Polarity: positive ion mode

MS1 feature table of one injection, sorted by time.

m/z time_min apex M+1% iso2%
146.983 15.09 2.1e1 - -
103.959 15.09 1.3e1 - -
541.202 15.10 4.5e1 36 -
550.525 15.10 3.7e1 - -
634.620 15.10 2.8e1 - -
490.435 15.10 1.6e1 - -
541.549 15.10 1.5e1 - -
301.145 15.10 1.4e1 - -
533.487 15.10 1.2e1 - -
654.589 15.10 1.1e1 - -
636.631 15.11 3.0e1 - -
596.603 15.11 3.0e1 - -
568.584 15.11 2.6e1 - -
480.447 15.11 2.5e1 - -
535.500 15.11 2.1e1 - -
314.279 15.11 2.0e1 - -
244.882 15.11 1.9e1 - -
927.232 15.11 1.8e1 - -
466.436 15.11 1.6e1 - -
642.588 15.11 1.5e1 - -
144.985 15.12 5.1e1 - -
576.546 15.12 3.9e1 - -
453.778 15.12 3.2e1 - -
554.548 15.12 2.6e1 - -
602.562 15.12 2.5e1 - -
534.504 15.13 4.4e1 - -
515.346 15.13 4.1e1 - -
546.499 15.13 3.0e1 - -
516.364 15.13 2.2e1 - -
658.621 15.13 2.1e1 - -
621.612 15.13 2.0e1 - -
561.516 15.13 1.9e1 - -
607.595 15.13 1.7e1 - -
542.560 15.13 1.4e1 - -
124.960 15.13 1.3e1 - -
215.891 15.13 1.2e1 - -
215.129 15.13 1.0e1 - -
493.458 15.13 9.1e0 - -
552.548 15.14 4.4e1 - -
140.961 15.14 2.0e1 - -
467.266 15.14 2.0e1 - -
583.581 15.14 1.7e1 - -
521.482 15.14 1.6e1 - -
714.691 15.14 1.5e1 - -
188.979 15.14 1.3e1 - -
687.126 15.14 1.0e1 - -
647.441 15.15 1.9e1 - -
637.661 15.15 1.0e1 - -
648.650 15.15 2.9e1 - -
482.470 15.15 2.8e1 - -
543.195 15.15 2.6e1 - -
596.614 15.15 2.3e1 - -
558.497 15.15 2.2e1 - -
575.530 15.15 2.0e1 - -
525.524 15.15 1.6e1 - -
154.969 15.15 1.2e1 - -
117.962 15.16 3.8e1 - -
636.641 15.16 3.6e1 - -
580.572 15.16 3.4e1 - -
624.625 15.16 3.1e1 - -
644.600 15.16 2.7e1 - -
559.372 15.16 2.2e1 - -
470.482 15.16 1.9e1 - -
113.966 15.16 1.7e1 - -
674.672 15.16 1.6e1 - -
603.403 15.16 1.6e1 - -
302.898 15.16 9.6e0 - -
574.534 15.17 3.3e1 - -
688.680 15.17 2.4e1 - -
103.958 15.17 1.8e1 - -
102.504 15.17 1.3e1 - -
519.468 15.17 1.3e1 - -
639.161 15.17 1.2e1 - -
513.525 15.17 1.1e1 - -
111.280 15.17 1.1e1 - -
590.553 15.18 3.1e1 - -
413.281 15.18 2.6e1 - -
647.426 15.18 2.1e1 - -
640.676 15.18 1.1e1 - -
578.559 15.19 4.1e1 - -
453.785 15.19 3.4e1 - -
167.988 15.19 2.1e1 - -
542.212 15.19 1.5e1 - -
702.670 15.19 1.5e1 - -
112.084 15.19 1.3e1 - -
698.675 15.19 1.0e1 - -
515.353 15.20 5.0e1 - -
313.907 15.20 1.9e1 - -
369.296 15.20 1.5e1 - -
137.966 15.20 1.2e1 - -
679.702 15.20 1.0e1 - -
520.488 15.20 3.6e1 - -
660.630 15.20 3.1e1 - -
529.249 15.20 2.6e1 - -
494.466 15.20 2.5e1 - -
504.453 15.20 1.3e1 54 -
158.987 15.20 8.8e0 - -
245.877 15.21 4.4e1 - -
550.530 15.21 4.3e1 57 -
256.911 15.21 3.2e1 - -
100.957 15.21 3.1e1 - -
110.018 15.21 3.1e1 - -
534.492 15.21 3.0e1 - -
101.966 15.21 1.9e1 - -
675.650 15.21 1.7e1 - -
125.975 15.21 1.2e1 - -
131.532 15.21 1.0e1 - -
508.269 15.22 4.1e1 - -
608.604 15.22 3.7e1 - -
638.657 15.22 3.6e1 - -
484.484 15.22 3.2e1 - -
664.672 15.22 2.7e1 - -
523.510 15.22 2.6e1 - -
619.599 15.22 2.2e1 - -
553.547 15.22 2.2e1 - -
485.287 15.22 1.7e1 - -
215.125 15.22 1.2e1 - -
536.516 15.23 4.4e1 - -
610.625 15.23 3.9e1 - -
662.662 15.23 3.2e1 53 -
156.989 15.23 2.7e1 - -
600.544 15.23 2.1e1 - -
113.515 15.23 1.9e1 - -
530.463 15.23 1.4e1 - -
716.200 15.23 8.8e0 - -
604.584 15.24 4.6e1 - -
554.549 15.24 2.9e1 - -
146.978 15.24 2.5e1 - -
542.555 15.24 2.2e1 - -
651.655 15.24 2.1e1 - -
599.508 15.24 1.6e1 - -
645.608 15.24 1.4e1 - -
182.188 15.24 1.3e1 - -
552.552 15.25 4.3e1 - -
674.661 15.25 2.4e1 - -
314.278 15.25 2.2e1 - -
494.805 15.25 1.8e1 - -
533.482 15.25 1.5e1 - -
102.124 15.25 1.4e1 - -
607.598 15.26 2.5e1 - -
686.648 15.26 2.3e1 - -
422.337 15.26 1.5e1 - -
691.442 15.26 1.2e1 - -
111.909 15.26 1.1e1 - -
524.514 15.26 5.0e1 - -
590.569 15.26 3.8e1 - -
560.512 15.26 3.5e1 - -
512.513 15.26 3.4e1 - -
138.979 15.26 3.0e1 - -
623.637 15.26 2.9e1 - -
597.606 15.26 1.8e1 - -
436.362 15.26 1.3e1 - -
246.877 15.26 9.9e0 - -
550.538 15.27 4.5e1 55 -
511.495 15.27 2.5e1 - -
575.535 15.27 2.2e1 - -
547.505 15.27 1.9e1 - -
468.452 15.27 1.6e1 - -
470.469 15.27 1.6e1 - -
713.658 15.27 9.7e0 - -
101.009 15.28 4.1e1 - -
563.535 15.28 2.3e1 - -
609.612 15.28 2.3e1 - -
466.372 15.28 2.0e1 - -
559.382 15.28 1.8e1 - -
675.674 15.28 1.4e1 - -
165.989 15.29 4.8e1 - -
245.879 15.29 3.8e1 - -
595.585 15.29 2.9e1 - -
572.514 15.29 2.8e1 - -
286.905 15.29 2.5e1 - -
544.477 15.29 2.2e1 - -
715.198 15.29 2.0e1 - -
167.988 15.29 1.9e1 - -
927.245 15.29 1.9e1 - -
687.651 15.29 1.3e1 - -
142.989 15.30 3.8e1 - -
588.549 15.30 3.2e1 - -
664.667 15.30 2.3e1 61 -
642.589 15.30 1.9e1 - -
558.492 15.30 1.9e1 - -
582.205 15.31 3.7e1 - -
537.511 15.31 2.7e1 - -
535.500 15.31 2.5e1 - -
674.651 15.31 2.4e1 - -
619.611 15.31 2.0e1 - -
593.268 15.31 1.7e1 - -
478.433 15.31 1.7e1 - -
603.404 15.31 1.0e1 - -
552.543 15.31 4.6e1 - -
520.479 15.31 3.9e1 - -
636.631 15.31 3.7e1 - -
646.621 15.31 3.0e1 - -
372.096 15.31 2.9e1 - -
527.532 15.31 2.0e1 - -
244.889 15.31 1.8e1 - -
569.205 15.31 1.7e1 - -
666.697 15.31 1.6e1 - -
207.015 15.31 1.2e1 - -
588.555 15.32 3.6e1 - -
284.905 15.32 3.4e1 - -
660.637 15.32 3.1e1 - -
638.648 15.32 3.1e1 - -
593.582 15.32 2.6e1 - -
611.630 15.32 2.2e1 - -
185.991 15.32 1.8e1 - -
573.503 15.32 1.7e1 - -
472.327 15.32 1.2e1 - -
519.467 15.32 1.1e1 - -
185.120 15.32 1.1e1 - -
486.502 15.32 9.1e0 - -
496.485 15.33 3.6e1 - -
508.276 15.33 2.6e1 - -
690.680 15.33 2.6e1 - -
678.699 15.33 2.4e1 - -
633.607 15.33 2.4e1 - -
539.529 15.33 2.3e1 - -
614.571 15.33 2.1e1 - -
598.638 15.33 1.9e1 - -
450.379 15.33 1.6e1 - -
718.699 15.33 1.1e1 - -
532.480 15.34 2.0e1 - -
533.478 15.34 1.7e1 - -
504.467 15.34 1.0e1 - -
215.885 15.34 9.1e0 - -
590.558 15.35 4.7e1 - -
582.592 15.35 3.8e1 - -
560.523 15.35 3.3e1 - -
506.464 15.35 2.9e1 - -
138.983 15.35 2.9e1 - -
528.542 15.35 2.0e1 - -
313.904 15.35 1.9e1 - -
482.465 15.35 1.9e1 - -
113.964 15.35 1.8e1 - -
504.452 15.35 1.6e1 - -
258.907 15.35 1.1e1 - -
149.024 15.35 1.0e1 - -
525.517 15.36 2.6e1 - -
114.013 15.36 2.3e1 - -
256.908 15.36 1.9e1 - -
338.347 15.36 1.4e1 - -
124.969 15.36 1.1e1 - -
510.394 15.36 1.1e1 - -
664.656 15.37 3.4e1 - -
498.498 15.37 3.0e1 - -
546.500 15.37 2.9e1 - -
589.546 15.37 2.0e1 - -
485.476 15.37 1.0e1 - -
546.493 15.37 3.2e1 - -
555.567 15.37 2.5e1 - -
693.624 15.37 1.9e1 - -
556.585 15.37 1.7e1 - -
507.463 15.37 1.4e1 - -
496.480 15.38 3.2e1 - -
577.551 15.38 2.5e1 - -
656.603 15.38 2.4e1 - -
704.700 15.38 2.1e1 - -
110.017 15.38 2.1e1 - -
631.588 15.38 2.1e1 - -
570.595 15.38 1.8e1 - -
647.624 15.38 1.8e1 - -
544.486 15.38 1.6e1 - -
541.541 15.38 1.6e1 - -
613.541 15.38 1.3e1 - -
730.722 15.38 9.1e0 - -
313.270 15.39 4.3e1 - -
574.519 15.39 4.1e1 - -
588.541 15.39 3.9e1 - -
587.532 15.39 1.8e1 - -
111.854 15.39 1.4e1 - -
136.022 15.39 1.4e1 - -
604.573 15.40 5.2e1 - -
686.643 15.40 2.0e1 - -
560.511 15.41 4.2e1 - -
663.677 15.41 2.3e1 - -
111.560 15.41 1.2e1 - -
456.454 15.41 1.1e1 - -
485.496 15.41 1.1e1 - -
602.560 15.42 4.7e1 - -
648.631 15.42 3.7e1 - -
616.578 15.42 3.5e1 - -
621.623 15.42 2.9e1 - -
506.471 15.42 2.6e1 - -
600.546 15.42 2.4e1 - -
583.601 15.42 2.1e1 - -
273.169 15.42 2.0e1 - -
636.641 15.42 5.2e1 - -
142.989 15.42 4.0e1 - -
284.910 15.42 3.6e1 - -
146.981 15.42 3.0e1 - -
471.330 15.42 2.8e1 - -
605.579 15.42 2.2e1 - -
162.910 15.42 9.1e0 - -
618.598 15.43 4.7e1 47 -
498.498 15.43 3.2e1 - -
542.555 15.43 1.8e1 - -
470.469 15.43 1.7e1 - -
273.163 15.43 1.3e1 - -
592.575 15.44 5.3e1 - -
596.605 15.44 4.4e1 37 -
572.522 15.44 2.8e1 - -
561.513 15.44 2.0e1 - -
668.607 15.44 1.8e1 - -
493.440 15.44 1.7e1 - -
156.990 15.44 1.7e1 - -
492.444 15.44 1.6e1 - -
497.486 15.44 1.6e1 - -
657.608 15.44 1.1e1 - -
590.565 15.45 4.6e1 - -
604.584 15.45 4.4e1 - -
678.677 15.45 3.1e1 - -
686.657 15.45 2.7e1 - -
617.575 15.45 2.0e1 - -
480.448 15.45 2.0e1 - -
700.669 15.45 2.0e1 - -
640.574 15.45 2.0e1 - -
241.890 15.45 1.3e1 - -
124.967 15.45 1.1e1 - -
540.549 15.46 4.9e1 - -
526.528 15.46 4.1e1 - -
245.883 15.46 3.3e1 - -
494.463 15.46 2.8e1 - -
558.508 15.46 2.3e1 - -
495.468 15.46 1.5e1 - -
113.516 15.46 1.2e1 - -
226.960 15.47 9.1e0 - -
588.549 15.48 4.2e1 - -
660.631 15.48 4.1e1 - -
616.569 15.48 3.9e1 - -
496.480 15.48 3.7e1 - -
284.915 15.48 3.1e1 - -
644.610 15.48 2.9e1 - -
623.626 15.48 2.8e1 - -
649.645 15.48 2.2e1 - -
146.985 15.48 1.9e1 - -
182.190 15.48 1.7e1 - -
927.257 15.48 1.7e1 - -
137.966 15.48 1.1e1 - -
631.606 15.48 3.2e1 - -
413.263 15.48 3.1e1 - -
586.538 15.48 2.9e1 - -
642.595 15.48 2.9e1 - -
589.560 15.48 2.5e1 - -
528.547 15.48 2.1e1 - -
927.237 15.48 2.1e1 - -
598.620 15.48 1.6e1 - -
706.701 15.48 1.6e1 - -
608.611 15.49 4.8e1 - -
614.564 15.49 3.8e1 - -
539.540 15.49 3.7e1 - -
664.670 15.49 3.7e1 - -
537.514 15.49 3.0e1 - -
603.562 15.49 2.6e1 - -
532.481 15.49 2.5e1 - -
544.480 15.49 2.1e1 - -
679.680 15.49 1.9e1 - -
158.964 15.49 1.6e1 - -
545.469 15.49 1.3e1 - -
638.654 15.50 4.2e1 - -
520.483 15.50 4.2e1 39 -
660.643 15.50 3.6e1 - -
482.471 15.50 2.3e1 - -
625.627 15.50 1.7e1 - -
110.016 15.50 1.4e1 - -
436.367 15.50 1.4e1 - -
458.472 15.50 9.1e0 - -
508.486 15.51 4.6e1 - -
551.538 15.51 3.1e1 - -
698.658 15.51 1.6e1 - -
102.505 15.51 1.3e1 - -
522.497 15.52 5.0e1 - -
554.558 15.52 4.7e1 - -
427.302 15.52 3.4e1 - -
519.473 15.52 1.7e1 - -
714.666 15.52 1.6e1 - -
540.541 15.53 5.3e1 - -
622.627 15.53 4.7e1 - -
600.544 15.53 3.6e1 - -
551.524 15.53 2.5e1 - -
670.638 15.53 2.2e1 - -
603.412 15.53 1.1e1 - -
562.526 15.53 5.0e1 - -
593.580 15.53 3.9e1 - -
577.554 15.53 3.7e1 - -
629.566 15.53 1.7e1 - -
513.531 15.53 1.6e1 - -
708.650 15.53 1.3e1 - -
393.290 15.53 1.3e1 - -
543.575 15.53 9.1e0 - -
574.538 15.54 5.0e1 - -
603.554 15.54 2.4e1 - -
140.964 15.54 2.3e1 - -
514.525 15.54 1.8e1 - -
156.995 15.54 1.3e1 - -
185.115 15.54 1.3e1 - -
742.710 15.54 1.3e1 - -
183.960 15.54 1.1e1 - -
567.567 15.55 3.4e1 - -
621.610 15.55 3.3e1 - -
672.643 15.55 3.0e1 - -
